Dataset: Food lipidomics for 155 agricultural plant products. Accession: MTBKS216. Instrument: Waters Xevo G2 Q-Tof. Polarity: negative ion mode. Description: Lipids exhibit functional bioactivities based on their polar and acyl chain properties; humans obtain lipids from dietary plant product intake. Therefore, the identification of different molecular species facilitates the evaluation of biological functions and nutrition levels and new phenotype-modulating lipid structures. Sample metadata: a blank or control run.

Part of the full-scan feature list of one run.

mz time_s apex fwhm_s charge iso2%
142.881 787 2.4e2 5 - -
320.884 787 2.1e2 2 - -
182.838 787 1.9e2 1 - -
189.859 787 2.8e2 3 - -
669.443 787 1.7e2 4 - -
219.846 788 1.4e2 2 - -
223.800 788 1.4e2 2 - -
214.891 788 1.2e2 2 - -
180.902 788 4.3e2 1 - -
146.966 788 2.3e2 4 - -
205.939 788 1.5e2 3 - -
130.967 789 2.9e2 3 - -
136.863 789 4.4e2 1 - -
187.863 789 2.8e2 3 - -
203.948 789 1.4e2 2 - -
341.039 790 4.4e2 1 - -
178.977 790 1.9e2 2 - -
318.721 790 1.6e2 2 - -
106.041 790 2.8e2 2 - -
671.470 790 2.9e2 2 - -
168.907 790 2.3e2 1 - -
219.846 790 1.8e2 3 - -
189.862 790 2.1e2 2 - -
274.745 791 1.9e2 1 - -
141.862 791 1.6e2 2 - -
146.939 791 3.7e2 3 - -
160.838 791 3.0e2 2 - -
224.900 791 1.5e2 2 - -
172.868 792 4.9e2 1 - -
166.908 792 2.6e2 1 - -
144.880 792 3.3e2 5 - -
210.950 792 4.0e2 2 - -
226.948 792 3.5e2 2 - -
234.761 793 2.8e2 3 - -
142.882 793 2.6e2 3 - -
190.931 793 2.6e2 4 - -
230.978 793 2.1e2 2 - -
136.866 793 3.0e2 4 - -
258.951 793 2.7e2 2 - -
324.709 793 2.4e2 3 - -
169.878 794 3.8e2 2 - -
139.897 794 1.7e2 2 - -
189.858 794 2.6e2 3 - -
182.839 794 2.2e2 3 - -
206.974 794 3.8e2 2 - -
136.910 794 1.2e2 2 - -
322.713 794 3.8e2 2 - -
106.038 795 2.4e2 1 - -
205.937 795 4.9e2 1 - -
256.948 795 1.9e2 2 - -
107.025 795 1.2e2 3 - -
230.768 796 4.0e2 4 - -
146.937 796 4.1e2 1 - -
123.902 796 3.6e2 2 - -
162.836 796 2.0e2 3 - -
136.905 796 3.6e2 2 - -
280.820 796 2.5e2 4 - -
188.972 796 1.7e2 3 - -
210.947 796 4.1e2 2 - -
123.905 796 2.1e2 1 - -
278.826 797 2.0e2 2 - -
206.969 797 1.9e2 2 - -
178.978 797 1.8e2 2 - -
205.943 797 2.2e2 2 - -
187.858 797 2.2e2 8 - -
223.801 798 2.6e2 2 - -
136.050 798 1.4e2 2 - -
221.803 798 2.2e2 3 - -
214.958 798 1.7e2 4 - -
251.996 798 2.4e2 3 - -
230.763 799 4.5e2 2 - -
168.906 799 4.1e2 3 - -
183.919 799 1.2e2 2 - -
102.947 799 3.0e2 2 - -
125.899 799 1.9e2 1 - -
106.036 799 1.6e2 2 - -
123.055 799 2.1e2 5 - -
276.741 799 4.7e2 8 - -
205.939 799 2.9e2 2 - -
280.815 799 2.5e2 3 - -
320.719 800 4.0e2 5 - -
146.961 800 1.9e2 3 - -
137.011 800 4.3e2 4 - -
230.767 801 2.9e2 2 - -
223.799 801 2.9e2 2 - -
282.811 801 2.0e2 3 - -
225.798 801 1.5e2 2 - -
251.993 801 3.8e2 1 - -
278.737 801 3.5e2 3 - -
221.842 801 1.4e2 2 - -
203.935 801 3.1e2 2 - -
430.636 801 2.4e2 3 - -
252.998 801 2.1e2 3 - -
221.798 801 2.0e2 3 - -
280.736 801 1.5e2 2 - -
168.902 802 3.0e2 3 - -
274.740 802 2.1e2 3 - -
125.898 802 2.8e2 3 - -
106.041 802 2.6e2 6 - -
341.048 802 1.8e2 4 - -
